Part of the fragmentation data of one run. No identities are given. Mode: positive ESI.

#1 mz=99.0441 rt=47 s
(88.8023,29.2)
(99.0447,100.0)

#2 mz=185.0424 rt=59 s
(84.9591,100.0)
(113.9630,19.6)
(114.9618,22.1)
(118.9429,16.6)
(118.9731,17.0)
(125.9869,32.3)
(126.9685,17.4)
(132.9667,20.8)
(139.1105,16.6)
(142.9641,18.7)
(143.9660,17.4)
(143.9984,45.5)
(154.0656,20.8)
(161.9936,17.9)

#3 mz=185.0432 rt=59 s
(84.9597,100.0)
(88.9341,8.2)
(89.9431,11.3)
(95.0874,8.0)
(105.0329,11.1)
(113.9636,8.0)
(127.0456,12.1)
(135.0206,8.0)
(140.9874,8.2)
(143.9523,9.3)
(149.0125,12.6)
(150.1429,11.7)
(165.9066,10.8)
(169.0357,8.0)

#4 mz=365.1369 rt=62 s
(105.0363,12.1)
(134.0445,10.3)
(143.0296,10.9)
(144.0664,10.1)
(163.0641,11.6)
(184.9469,8.5)
(243.0823,9.6)
(269.1072,9.0)
(290.9821,9.0)
(294.1371,8.5)
(318.1749,11.9)
(337.1982,8.3)
(339.0758,8.3)
(365.1409,100.0)

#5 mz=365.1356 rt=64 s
(114.0537,79.1)
(159.0098,81.4)
(165.0787,72.1)
(181.0948,83.7)
(197.9607,65.1)
(215.1826,86.0)
(230.9977,100.0)
(233.0842,79.1)
(243.0607,65.1)
(247.0359,67.4)
(285.0811,65.1)
(291.0031,67.4)
(337.2094,74.4)
(350.1175,67.4)

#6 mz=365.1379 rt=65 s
(112.9889,14.7)
(120.0812,9.8)
(156.0293,9.1)
(187.1105,10.8)
(211.9568,9.8)
(219.0169,12.0)
(229.0526,8.8)
(233.0624,11.3)
(237.0543,12.5)
(295.1065,9.3)
(325.0786,8.8)
(332.1433,9.8)
(358.2032,10.3)
(365.1396,100.0)

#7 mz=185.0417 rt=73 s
(84.9587,100.0)
(87.9504,18.8)
(98.9693,21.6)
(102.9703,20.0)
(107.0908,22.4)
(114.9618,27.3)
(116.0029,15.5)
(118.9704,18.4)
(137.0511,14.7)
(140.0733,15.1)
(159.9739,14.7)
(160.9641,21.6)
(161.0193,14.7)
(181.0452,14.7)

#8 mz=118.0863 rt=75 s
(85.0286,4.4)
(118.0864,100.0)

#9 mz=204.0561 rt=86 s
(84.9590,100.0)
(86.0936,10.9)
(98.9726,12.7)
(109.0647,18.8)
(118.9477,11.2)
(125.9847,15.2)
(142.9599,9.9)
(143.0526,10.2)
(144.9917,13.7)
(159.9693,25.6)
(161.0157,20.3)
(172.0340,15.7)
(175.0011,11.7)
(182.0440,16.5)

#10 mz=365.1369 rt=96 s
(84.9980,8.6)
(105.0364,7.8)
(130.0900,7.2)
(136.9543,8.6)
(155.1065,10.5)
(172.0884,8.6)
(186.0788,11.1)
(205.0585,9.1)
(272.0987,7.5)
(290.0728,10.0)
(295.1089,10.0)
(305.2485,7.5)
(318.8257,7.5)
(365.1399,100.0)

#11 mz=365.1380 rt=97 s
(129.0984,7.0)
(142.0854,9.8)
(143.9350,6.3)
(153.0353,8.2)
(179.0052,9.6)
(182.9968,7.3)
(205.0351,9.4)
(212.8569,8.7)
(233.0792,8.0)
(236.1446,8.7)
(264.9933,9.8)
(347.1114,8.4)
(358.9797,11.2)
(365.1374,100.0)

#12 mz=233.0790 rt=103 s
(84.9592,37.3)
(85.0269,7.8)
(95.0901,8.8)
(100.9907,10.8)
(105.0341,9.2)
(143.9985,16.7)
(146.9977,14.5)
(162.9723,8.2)
(180.9818,14.7)
(193.0051,7.6)
(196.0119,8.8)
(197.0853,9.2)
(209.0673,11.2)
(233.0771,100.0)

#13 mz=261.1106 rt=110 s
(88.0389,9.4)
(102.0563,10.7)
(118.9418,11.0)
(176.9753,11.2)
(181.0408,9.4)
(196.1324,9.6)
(214.1455,41.2)
(215.1447,9.4)
(217.0730,11.8)
(219.0065,11.5)
(232.1533,19.5)
(242.1358,34.0)
(245.0133,9.4)
(261.1111,100.0)

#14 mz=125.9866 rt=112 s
(84.9590,100.0)
(89.9420,15.3)
(95.0316,14.2)
(100.9916,17.3)
(103.0414,13.2)
(104.0297,31.9)
(105.0393,27.1)
(106.9370,12.5)
(108.0464,15.9)
(110.9744,26.4)
(112.9706,14.6)
(114.0469,17.3)
(115.0192,14.2)
(121.0539,14.2)

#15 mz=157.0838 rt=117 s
(93.0673,9.3)
(98.9751,27.1)
(111.9720,11.5)
(128.9480,15.6)
(129.9790,10.0)
(133.0219,17.5)
(133.9600,7.4)
(133.9803,14.5)
(144.0932,12.3)
(157.0842,100.0)

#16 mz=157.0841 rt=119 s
(82.0633,8.2)
(105.0828,12.2)
(112.0284,26.5)
(112.0865,4.5)
(115.1098,7.1)
(128.9835,9.0)
(138.0242,11.4)
(139.9566,13.8)
(146.0397,9.8)
(150.9806,7.4)
(157.0840,100.0)

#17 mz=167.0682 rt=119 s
(84.9596,100.0)
(88.9494,8.6)
(98.9583,9.8)
(102.9764,29.2)
(105.0352,14.7)
(109.0624,14.7)
(121.0277,7.1)
(124.0829,8.6)
(131.9292,7.7)
(143.9992,19.3)
(151.0420,8.9)
(167.0651,22.4)

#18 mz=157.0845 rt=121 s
(96.9756,11.5)
(96.9953,15.0)
(97.0646,16.8)
(110.0350,19.3)
(111.0807,11.5)
(125.9884,12.2)
(131.0014,15.0)
(141.0894,10.3)
(144.9593,10.3)
(146.0272,11.8)
(146.9590,10.3)
(147.9885,10.9)
(149.0107,8.1)
(157.0827,100.0)

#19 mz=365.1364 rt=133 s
(176.9210,15.0)
(194.0015,14.2)
(204.0172,14.6)
(205.9777,13.0)
(223.0570,13.0)
(233.0456,14.6)
(237.0307,13.4)
(243.0995,18.2)
(254.9698,17.0)
(271.1206,14.6)
(291.0424,14.6)
(312.8685,15.4)
(313.9265,23.9)
(365.1411,100.0)

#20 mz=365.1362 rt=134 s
(75.1001,15.5)
(85.0608,13.4)
(143.8777,10.8)
(166.9624,15.2)
(186.0163,12.3)
(187.1076,17.0)
(210.1114,14.1)
(237.0266,13.7)
(261.0118,13.7)
(271.0764,19.5)
(289.0749,11.2)
(301.1501,11.9)
(319.1604,11.6)
(365.1391,100.0)

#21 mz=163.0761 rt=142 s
(75.0240,9.9)
(84.9596,31.6)
(97.9905,9.9)
(105.0326,100.0)
(116.9482,10.5)
(117.0516,9.1)
(119.0006,9.9)
(122.0164,11.4)
(126.0461,14.3)
(135.9547,11.4)
(136.9517,12.3)
(142.9822,11.4)
(144.9933,12.0)
(163.0737,50.9)

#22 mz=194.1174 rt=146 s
(83.0477,5.9)
(101.0583,5.5)
(107.0484,16.7)
(114.0987,6.1)
(122.0340,7.7)
(129.0900,5.1)
(135.0408,36.0)
(135.1034,6.3)
(138.0649,5.8)
(150.0390,5.6)
(160.0369,5.5)
(162.1102,6.6)
(163.0443,6.1)
(194.1197,100.0)

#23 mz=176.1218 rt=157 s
(81.0677,8.7)
(83.0597,3.5)
(95.0618,16.2)
(97.0650,32.3)
(98.0644,7.5)
(99.0767,6.6)
(119.0445,3.9)
(123.0804,9.6)
(124.0460,4.2)
(141.0910,100.0)
(142.0954,6.0)
(148.0339,4.9)
(159.1047,18.2)
(176.1194,36.1)

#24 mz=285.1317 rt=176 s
(83.0496,8.9)
(99.0424,12.7)
(112.0830,15.7)
(114.0656,13.8)
(119.0839,8.1)
(139.1116,12.8)
(196.0906,8.9)
(209.1129,12.8)
(239.1777,10.1)
(252.1753,18.7)
(266.1499,15.9)
(266.1828,9.1)
(283.2040,13.5)
(285.1327,100.0)

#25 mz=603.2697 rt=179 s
(153.0220,11.7)
(171.0340,6.6)
(189.0447,4.8)
(191.0393,3.4)
(209.0492,24.1)
(227.0603,50.1)
(228.0631,5.4)
(245.0701,59.8)
(246.0740,5.6)
(263.0824,47.1)
(415.1656,100.0)
(416.1688,22.2)
(417.1710,5.2)
(433.1795,6.4)

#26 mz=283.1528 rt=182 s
(84.0436,10.4)
(99.0425,10.9)
(105.0681,13.7)
(119.0858,11.5)
(127.0764,11.2)
(143.1071,14.2)
(166.0771,12.2)
(170.0984,11.2)
(181.1280,10.4)
(209.1216,10.0)
(281.1458,18.1)
(281.1840,18.1)
(281.2265,10.4)
(283.1536,100.0)

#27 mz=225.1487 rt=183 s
(83.0489,26.6)
(91.0528,29.7)
(99.0430,49.7)
(111.0806,31.1)
(127.1082,24.5)
(133.0998,36.4)
(149.0596,41.3)
(149.0956,25.2)
(155.1116,23.8)
(163.0627,30.1)
(167.1069,24.8)
(189.1320,37.4)
(207.1395,100.0)
(225.1505,87.1)

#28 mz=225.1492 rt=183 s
(99.0441,27.4)
(111.0445,19.8)
(111.0807,16.2)
(121.0999,12.9)
(123.0789,13.6)
(125.0960,16.3)
(137.0967,35.9)
(149.0989,24.6)
(163.1113,14.4)
(181.1246,19.9)
(191.1069,12.8)
(207.1387,100.0)
(208.1416,15.0)
(225.1467,56.8)

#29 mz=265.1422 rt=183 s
(81.0691,6.6)
(107.0848,4.6)
(128.0283,4.5)
(135.0914,6.8)
(165.0246,4.5)
(167.1564,5.0)
(232.0708,4.0)
(234.1217,4.9)
(246.1516,4.1)
(248.1700,7.1)
(249.1530,5.5)
(255.1206,4.4)
(263.1247,4.4)
(265.1420,100.0)

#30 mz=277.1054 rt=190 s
(81.0684,16.1)
(93.0688,14.4)
(125.0967,12.9)
(147.1192,18.1)
(153.0913,10.7)
(165.1310,9.6)
(193.0397,10.0)
(203.1269,39.9)
(227.1319,13.3)
(231.0653,10.2)
(251.1312,15.0)
(262.1549,17.0)
(273.0449,9.4)
(277.1042,100.0)

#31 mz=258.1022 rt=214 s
(105.0330,100.0)
(106.0367,24.5)
(117.0912,11.9)
(160.9911,31.4)
(163.0764,97.3)
(164.0786,87.4)
(166.0567,7.3)
(179.0023,48.3)
(197.0129,43.6)
(197.0844,19.4)
(206.0897,26.7)
(209.0697,7.9)
(215.0240,41.4)
(258.1026,14.9)

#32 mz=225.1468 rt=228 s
(83.0545,21.5)
(93.0688,18.9)
(105.0353,39.3)
(135.0822,29.1)
(149.0598,18.9)
(169.1265,18.9)
(194.1080,38.5)
(202.1073,30.2)
(206.1523,18.2)
(208.0289,19.6)
(210.0192,18.9)
(211.0053,23.6)
(217.0722,26.5)
(225.1457,100.0)

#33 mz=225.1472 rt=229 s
(75.0436,10.9)
(95.0476,20.6)
(105.0338,14.4)
(105.0694,10.7)
(120.9400,13.8)
(125.0960,18.8)
(133.0691,10.1)
(135.0799,9.6)
(146.9438,12.3)
(149.0596,20.3)
(151.1134,19.5)
(193.0969,12.0)
(193.1141,11.8)
(225.1479,100.0)

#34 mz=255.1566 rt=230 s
(82.9893,100.0)
(105.0331,22.7)
(109.1002,4.8)
(117.0888,4.6)
(136.1202,4.3)
(138.9479,5.3)
(139.0524,22.7)
(163.0761,19.8)
(167.1445,5.1)
(195.0107,4.5)
(195.1386,28.0)
(196.1419,4.5)
(217.0981,8.5)
(255.1606,10.2)

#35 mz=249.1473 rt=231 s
(109.0659,9.0)
(136.0818,11.6)
(160.9870,8.8)
(165.0540,9.0)
(167.0355,8.8)
(171.0482,16.4)
(174.0768,9.9)
(181.0916,9.9)
(187.1553,8.8)
(197.0183,8.4)
(208.1263,8.8)
(224.1625,9.5)
(227.0573,8.4)
(249.1480,100.0)

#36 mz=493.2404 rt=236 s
(93.0690,3.1)
(119.0843,3.7)
(131.0856,3.4)
(181.0576,2.8)
(189.1122,3.7)
(207.1081,2.7)
(245.1410,2.7)
(261.1059,4.7)
(305.1387,7.4)
(411.2238,2.7)
(491.1509,3.4)
(491.2362,3.4)
(491.3022,5.3)
(493.2441,100.0)

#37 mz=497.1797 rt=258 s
(95.0846,3.9)
(133.1026,3.4)
(151.1111,5.7)
(179.0051,4.1)
(184.0721,4.2)
(229.0743,3.1)
(233.0826,8.3)
(256.1199,3.8)
(261.1092,10.4)
(291.2099,3.4)
(359.1560,4.4)
(362.1956,4.6)
(495.3253,3.6)
(497.1806,100.0)

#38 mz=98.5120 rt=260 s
(87.0048,38.8)
(93.0421,37.6)
(96.0088,100.0)

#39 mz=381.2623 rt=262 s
(81.0721,11.8)
(137.1003,11.2)
(138.0443,8.7)
(175.0760,10.3)
(203.0251,9.7)
(206.1899,9.7)
(255.1152,9.9)
(261.1905,10.8)
(267.1454,9.1)
(275.1339,9.9)
(311.1369,10.5)
(341.1252,9.1)
(379.2331,18.7)
(381.2641,100.0)

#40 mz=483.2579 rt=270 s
(86.0959,17.1)
(97.1058,11.1)
(104.1084,12.6)
(125.0603,13.6)
(149.0985,12.6)
(165.0988,13.4)
(184.0727,15.1)
(220.9938,11.3)
(227.1090,19.0)
(261.1089,13.8)
(293.2063,12.8)
(369.1953,14.8)
(411.1241,13.2)
(483.2579,100.0)

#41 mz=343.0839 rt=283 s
(77.0382,6.5)
(105.0334,100.0)
(106.0375,11.6)
(149.0599,62.5)
(150.0679,3.6)
(163.0793,3.4)
(194.9785,3.0)
(212.9822,3.2)
(239.0000,5.1)
(265.0160,6.9)
(267.0147,6.1)
(283.0278,28.4)
(284.0294,4.6)
(285.0269,3.0)

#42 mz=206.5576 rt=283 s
(81.0294,4.2)
(95.0502,6.1)
(105.0338,100.0)
(106.0368,8.0)
(147.9799,6.6)
(151.0752,7.1)
(160.9887,8.2)
(165.1133,5.0)
(168.9946,4.5)
(179.0044,10.0)
(181.0092,8.6)
(195.0487,6.7)
(197.0140,9.7)
(200.9920,6.3)

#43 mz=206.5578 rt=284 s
(81.0338,7.8)
(105.0333,100.0)
(106.0332,12.7)
(110.9487,5.5)
(118.0770,6.1)
(147.9830,6.3)
(148.9846,5.5)
(160.9881,8.3)
(161.9913,5.2)
(165.9900,6.0)
(178.1116,5.2)
(179.0028,23.5)
(196.1262,7.8)
(197.0089,6.7)

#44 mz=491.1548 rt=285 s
(105.0335,15.6)
(149.0596,16.1)
(150.0648,2.1)
(160.9918,7.0)
(179.0020,5.7)
(197.0132,8.1)
(215.0230,5.2)
(334.0966,100.0)
(335.1010,8.0)
(475.1072,4.3)

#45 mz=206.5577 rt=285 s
(77.0372,11.2)
(84.9594,15.9)
(95.0883,8.2)
(105.0333,100.0)
(106.0385,12.0)
(106.0862,7.4)
(108.9744,7.0)
(109.0624,7.8)
(118.9824,8.6)
(131.0846,13.9)
(142.0576,7.6)
(160.9916,29.9)
(179.1111,7.8)
(197.0132,20.7)

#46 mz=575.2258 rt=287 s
(109.1014,2.7)
(125.0977,3.3)
(159.0445,3.1)
(189.1108,3.3)
(195.1412,4.2)
(227.1283,9.1)
(245.1306,3.5)
(261.1099,27.0)
(262.1059,4.1)
(289.1413,2.8)
(311.1266,4.6)
(337.1070,100.0)
(338.1059,12.2)
(369.2263,4.3)

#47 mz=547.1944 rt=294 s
(97.0680,6.0)
(99.0418,4.2)
(105.0690,3.9)
(109.1004,6.4)
(183.1210,4.5)
(229.1335,4.4)
(253.9685,4.1)
(309.1687,5.6)
(311.1832,5.7)
(317.0956,4.2)
(337.1041,100.0)
(338.1107,14.9)
(544.3364,4.1)
(545.3422,13.7)

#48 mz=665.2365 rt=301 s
(87.0448,2.6)
(89.0607,3.8)
(124.0802,5.3)
(133.0836,3.3)
(166.0915,2.3)
(173.0959,2.1)
(173.1265,2.9)
(177.1175,2.1)
(199.1226,2.7)
(221.1232,2.7)
(337.1048,71.2)
(338.1098,16.8)
(351.1203,100.0)
(352.1248,35.4)

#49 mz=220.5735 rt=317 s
(78.0433,22.8)
(82.0341,17.6)
(82.9563,15.6)
(89.9427,14.4)
(105.0332,100.0)
(135.0899,14.8)
(137.9244,14.8)
(160.9926,30.4)
(167.1045,16.0)
(175.0293,14.8)
(179.0024,67.2)
(181.0548,18.0)
(197.0109,31.2)
(215.0249,82.8)

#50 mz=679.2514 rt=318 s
(125.0002,2.1)
(163.0702,2.5)
(173.1307,2.0)
(184.0786,3.1)
(255.0576,2.7)
(317.1711,2.1)
(335.1884,2.8)
(337.1059,100.0)
(338.1074,8.4)
(339.0985,3.1)
(365.1374,67.8)
(366.1412,13.7)
(367.1461,2.2)
(489.2434,2.1)

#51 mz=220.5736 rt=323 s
(77.0363,11.6)
(85.8917,4.4)
(105.0334,100.0)
(106.0372,6.2)
(126.0548,4.9)
(134.9773,5.1)
(147.9799,5.6)
(160.9900,11.8)
(161.0958,8.1)
(178.9999,21.0)
(191.0630,4.3)
(194.9787,6.3)
(197.0111,23.7)
(215.0244,27.0)

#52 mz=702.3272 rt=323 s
(105.0335,10.6)
(163.0760,67.5)
(164.0791,5.9)
(343.1546,5.2)
(365.1375,100.0)
(366.1415,4.6)

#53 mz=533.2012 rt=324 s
(105.0334,45.3)
(106.0367,3.8)
(160.9908,9.5)
(163.0759,36.0)
(179.0029,8.1)
(197.0136,11.2)
(215.0231,5.9)
(301.1103,18.3)
(362.1283,100.0)
(363.1322,10.2)
(399.1149,4.1)
(503.1402,12.3)
(504.1424,5.2)
(521.1493,4.7)

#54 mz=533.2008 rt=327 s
(105.0330,47.2)
(106.0369,3.7)
(160.9913,11.3)
(163.0759,34.1)
(179.0023,11.8)
(197.0128,9.4)
(215.0238,7.5)
(301.1103,22.0)
(362.1281,100.0)
(363.1305,11.1)
(399.1128,6.2)
(503.1375,13.2)
(504.1386,4.7)
(521.1505,3.8)

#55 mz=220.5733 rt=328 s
(78.0417,2.8)
(105.0331,100.0)
(106.0368,6.8)
(111.0455,2.9)
(131.9730,3.7)
(147.9864,4.4)
(160.9898,12.7)
(163.0752,14.3)
(179.0017,10.4)
(197.0136,9.4)
(209.0650,6.7)
(212.9784,3.0)
(215.0217,5.8)
(218.0617,2.9)

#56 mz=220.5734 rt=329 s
(77.0390,5.9)
(105.0333,100.0)
(106.0395,6.9)
(160.9903,16.2)
(161.1378,3.8)
(162.9960,5.3)
(163.0770,29.8)
(164.0793,5.8)
(179.0015,21.5)
(197.0143,16.3)
(204.9644,4.1)
(215.0185,16.2)
(216.0084,3.5)
(218.0685,12.1)

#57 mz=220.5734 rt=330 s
(76.9771,3.8)
(81.0322,8.8)
(104.8786,4.2)
(105.0334,100.0)
(109.1014,3.9)
(145.0685,3.9)
(160.9935,13.9)
(163.0431,5.8)
(163.0774,21.7)
(179.0029,8.3)
(185.0083,4.4)
(197.0151,26.7)
(215.0226,20.9)
(218.0751,3.8)

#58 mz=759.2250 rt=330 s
(89.0597,11.6)
(105.0350,11.7)
(133.0875,11.6)
(160.9905,15.7)
(163.0757,14.8)
(179.0013,16.5)
(197.0135,13.9)
(215.0245,8.0)
(319.0488,8.7)
(399.1097,18.9)
(417.0801,10.6)
(435.0901,100.0)
(436.0941,27.1)
(437.0880,31.2)

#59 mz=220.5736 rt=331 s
(81.0331,3.5)
(87.9498,2.3)
(105.0338,100.0)
(106.0374,5.8)
(160.9920,5.2)
(161.0999,2.9)
(163.0751,10.4)
(179.0048,15.7)
(185.9671,2.7)
(197.0153,16.6)
(209.0661,6.5)
(212.9825,3.6)
(215.0254,14.1)
(218.0650,2.4)

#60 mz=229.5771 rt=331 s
(105.0342,100.0)
(112.9972,7.2)
(113.9420,6.0)
(147.9831,6.3)
(160.9946,25.0)
(163.0751,5.9)
(179.0025,9.7)
(197.0154,20.3)
(198.0231,5.1)
(200.0645,5.7)
(209.0616,7.4)
(210.1640,6.6)
(215.0237,42.7)
(218.0682,9.9)

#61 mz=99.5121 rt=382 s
(78.9996,10.7)
(83.9947,13.7)
(87.0011,10.9)
(88.0045,36.7)
(95.8808,7.9)
(97.0104,100.0)
(97.0287,17.2)
(98.0050,20.0)

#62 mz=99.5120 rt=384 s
(87.0021,31.2)
(88.0035,100.0)
(88.0246,30.8)
(94.0262,14.2)
(96.0057,15.8)
(96.0325,15.0)
(97.0091,93.3)
(98.0092,17.1)

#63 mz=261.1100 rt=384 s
(85.1030,8.1)
(95.0856,6.3)
(111.0410,6.3)
(114.9498,8.9)
(117.9600,9.7)
(127.9631,6.8)
(157.1104,9.7)
(169.0134,8.4)
(177.9741,7.0)
(193.1693,8.1)
(200.8603,6.3)
(220.2047,7.0)
(254.1535,7.6)
(261.1128,100.0)

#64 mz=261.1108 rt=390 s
(102.9183,6.5)
(104.0692,11.2)
(109.0936,10.2)
(119.0905,8.5)
(127.0750,7.8)
(133.9760,6.2)
(151.0220,6.2)
(167.0327,6.2)
(175.1446,6.5)
(215.1813,9.3)
(231.8899,7.3)
(237.0111,11.2)
(258.8643,8.3)
(261.1083,100.0)

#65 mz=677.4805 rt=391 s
(194.9811,5.2)
(207.2115,4.0)
(229.1628,2.9)
(302.2170,3.0)
(337.0971,9.3)
(347.2610,3.0)
(350.7619,3.0)
(353.2643,3.5)
(365.1403,24.3)
(366.1342,5.1)
(367.2199,2.8)
(407.2087,3.5)
(441.9056,3.0)
(677.4825,100.0)

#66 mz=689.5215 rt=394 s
(95.0854,5.9)
(208.9947,5.0)
(239.2376,5.2)
(240.1308,14.9)
(241.0226,9.9)
(241.1277,4.9)
(243.0188,5.7)
(313.2746,4.9)
(359.2455,100.0)
(359.7471,43.8)
(360.2431,41.9)
(360.7444,14.3)
(361.2429,5.8)
(405.2155,9.3)

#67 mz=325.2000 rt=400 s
(93.0671,3.9)
(95.0851,6.1)
(97.1005,4.7)
(107.0853,3.9)
(135.1172,4.1)
(137.0994,3.6)
(151.0984,4.0)
(163.0762,4.2)
(167.0634,3.9)
(269.1391,5.2)
(280.2740,4.5)
(309.2223,4.2)
(323.2870,3.7)
(325.1999,100.0)

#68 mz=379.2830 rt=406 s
(93.0715,9.8)
(119.0824,10.4)
(151.0952,11.9)
(154.9385,10.4)
(156.0950,11.0)
(175.1453,11.9)
(261.1424,10.1)
(269.1017,14.5)
(301.0887,11.6)
(328.0669,10.4)
(335.1794,10.4)
(337.1634,10.1)
(343.1979,30.6)
(379.2871,100.0)

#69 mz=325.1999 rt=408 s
(79.0538,13.3)
(95.0483,10.2)
(95.0849,8.2)
(97.0626,9.5)
(99.0787,14.0)
(109.1005,8.2)
(151.1098,12.4)
(163.1117,10.3)
(163.1510,8.2)
(168.1476,7.7)
(183.0641,8.9)
(277.2191,11.6)
(281.9016,8.4)
(325.1989,100.0)

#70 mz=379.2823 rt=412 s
(141.0198,7.6)
(143.0013,7.2)
(157.0210,7.4)
(167.0674,7.6)
(174.9883,8.1)
(176.9863,10.8)
(198.9990,7.2)
(244.0122,9.4)
(275.0751,7.0)
(337.1703,12.6)
(338.1671,13.4)
(339.1089,7.6)
(339.1646,8.1)
(379.2873,100.0)

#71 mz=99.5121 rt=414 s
(78.9983,26.3)
(81.0327,4.6)
(83.9971,8.8)
(86.9991,10.7)
(88.0041,60.6)
(97.0092,100.0)
(97.0598,2.6)
(98.0072,31.5)

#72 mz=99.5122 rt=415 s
(78.9961,15.7)
(83.9959,8.2)
(84.9954,5.6)
(88.0038,49.1)
(89.0052,12.0)
(90.0040,8.8)
(92.9487,6.4)
(93.0036,8.2)
(97.0092,100.0)
(97.9527,11.2)
(98.0087,35.8)

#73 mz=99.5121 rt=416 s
(84.9946,8.5)
(88.0035,44.9)
(89.0026,19.1)
(91.0079,7.4)
(92.9985,2.7)
(96.0092,8.5)
(97.0103,100.0)
(98.0067,24.8)

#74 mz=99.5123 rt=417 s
(75.8970,2.3)
(75.9516,2.6)
(78.9980,11.6)
(79.9972,9.2)
(88.0038,18.4)
(89.0014,16.9)
(93.0011,7.7)
(97.0086,100.0)
(98.0080,24.3)

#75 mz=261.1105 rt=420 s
(121.1019,14.1)
(191.8909,11.1)
(200.9463,11.5)
(203.0685,14.5)
(213.8822,10.7)
(228.8971,10.7)
(233.7765,16.2)
(236.9070,15.4)
(238.8846,14.1)
(245.0120,17.5)
(245.2392,12.8)
(245.8794,21.8)
(250.0365,14.5)
(261.1124,100.0)

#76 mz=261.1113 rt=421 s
(97.0643,8.6)
(117.9550,9.8)
(139.0776,7.7)
(155.8630,7.4)
(174.0274,7.9)
(196.9665,7.7)
(210.8825,8.1)
(226.8999,8.1)
(230.8993,11.6)
(233.9041,9.5)
(241.8626,7.4)
(243.8824,8.1)
(245.1167,7.4)
(261.1130,100.0)

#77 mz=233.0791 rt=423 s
(115.9624,12.5)
(117.9603,24.4)
(118.9649,8.8)
(123.1133,10.7)
(143.0072,13.7)
(157.0183,5.5)
(164.9690,11.3)
(176.9828,5.5)
(178.1216,12.5)
(184.9805,11.3)
(201.9669,9.1)
(203.9720,11.6)
(233.0785,100.0)

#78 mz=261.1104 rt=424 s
(80.9465,6.5)
(85.0999,8.2)
(125.0594,9.3)
(126.9693,7.8)
(178.1257,8.0)
(187.9845,7.1)
(190.8775,7.5)
(215.8791,6.0)
(221.0083,6.7)
(241.8616,8.8)
(251.9152,8.6)
(256.0082,6.7)
(256.8881,8.4)
(261.1122,100.0)

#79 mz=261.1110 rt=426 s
(76.9130,6.9)
(83.0854,6.1)
(134.0253,5.4)
(147.1106,7.6)
(156.9882,5.6)
(199.0282,7.2)
(199.9578,6.5)
(208.8871,6.3)
(218.1881,6.0)
(218.8779,5.1)
(223.1010,8.7)
(230.0702,5.1)
(236.8995,10.3)
(261.1115,100.0)

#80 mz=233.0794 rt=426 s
(117.9610,12.5)
(133.9709,9.4)
(146.9460,7.1)
(154.9997,5.1)
(173.0362,15.5)
(177.0748,7.1)
(180.0427,11.5)
(204.8907,9.8)
(233.0824,100.0)

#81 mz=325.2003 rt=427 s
(115.9581,17.5)
(119.9576,22.0)
(121.1020,26.2)
(141.1296,15.9)
(148.9666,16.8)
(153.1252,26.9)
(165.0818,15.5)
(166.1689,17.8)
(181.1114,13.9)
(209.0827,15.5)
(223.1045,15.5)
(251.2393,23.3)
(261.8977,22.0)
(325.1987,100.0)

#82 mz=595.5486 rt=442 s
(83.0873,2.5)
(113.0792,3.3)
(115.0188,4.8)
(131.0868,4.7)
(145.1038,3.2)
(158.9959,2.6)
(174.9851,2.6)
(236.1138,2.9)
(255.1709,3.6)
(556.0177,2.6)
(577.5418,6.6)
(578.5397,4.7)
(593.4032,2.6)
(595.5506,100.0)

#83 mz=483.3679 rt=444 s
(79.0554,10.3)
(81.0653,12.5)
(83.0855,12.1)
(97.0999,12.9)
(125.0951,46.0)
(149.0974,7.1)
(153.0927,8.0)
(189.1142,16.1)
(224.9233,8.9)
(251.1633,9.1)
(391.0369,7.2)
(446.0456,9.1)
(481.3484,20.5)
(483.3692,100.0)

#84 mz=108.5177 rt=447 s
(78.9997,22.5)
(87.0067,15.5)
(87.9984,10.0)
(89.0011,16.0)
(91.0005,22.5)
(96.0089,16.5)
(97.0095,100.0)
(98.0109,16.0)
(101.0253,9.0)
(106.0138,65.5)

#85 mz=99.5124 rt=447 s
(78.9987,17.3)
(79.9976,5.6)
(88.0037,43.4)
(89.0007,12.3)
(91.9624,5.6)
(92.9467,5.5)
(94.0006,6.3)
(97.0098,100.0)
(98.0069,48.9)

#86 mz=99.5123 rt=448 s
(78.9959,2.8)
(88.0031,19.6)
(89.0004,3.5)
(97.0095,100.0)
(98.0050,9.0)

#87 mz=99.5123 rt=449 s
(76.9332,3.5)
(78.9945,2.9)
(88.0042,41.1)
(89.0014,18.3)
(90.0020,5.6)
(91.0061,5.5)
(91.9920,5.3)
(92.9482,2.7)
(97.0090,100.0)
(98.0085,28.6)

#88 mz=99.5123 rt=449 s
(78.9959,2.4)
(83.9958,3.5)
(86.9403,3.9)
(88.0046,48.3)
(89.0011,22.8)
(90.1048,4.4)
(97.0089,100.0)
(97.0322,4.9)
(97.0843,3.4)
(98.0088,29.3)

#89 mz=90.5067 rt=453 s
(78.9900,36.7)
(79.0005,38.8)
(84.9458,77.5)
(86.9365,16.3)
(88.0038,100.0)

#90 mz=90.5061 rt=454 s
(80.9396,100.0)
(88.0041,65.9)
(89.0033,77.3)

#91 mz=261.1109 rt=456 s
(97.0617,8.4)
(115.9633,7.5)
(122.0700,8.6)
(139.0275,10.0)
(152.9910,9.7)
(159.9513,14.2)
(179.9985,7.2)
(218.8613,9.7)
(221.0755,12.3)
(231.9044,7.8)
(234.9069,6.1)
(244.1184,7.8)
(257.8756,7.0)
(261.1089,100.0)

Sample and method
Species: Homo sapiens
Instrument: maXis
Preparation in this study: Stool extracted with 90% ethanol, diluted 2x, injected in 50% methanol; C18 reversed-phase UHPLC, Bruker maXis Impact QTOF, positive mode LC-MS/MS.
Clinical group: rotavirus vaccine responder
Treatment: antibiotic use: <1 week
Material: stool
Cesarean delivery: No
Extract: 90% ethanol
Dataset: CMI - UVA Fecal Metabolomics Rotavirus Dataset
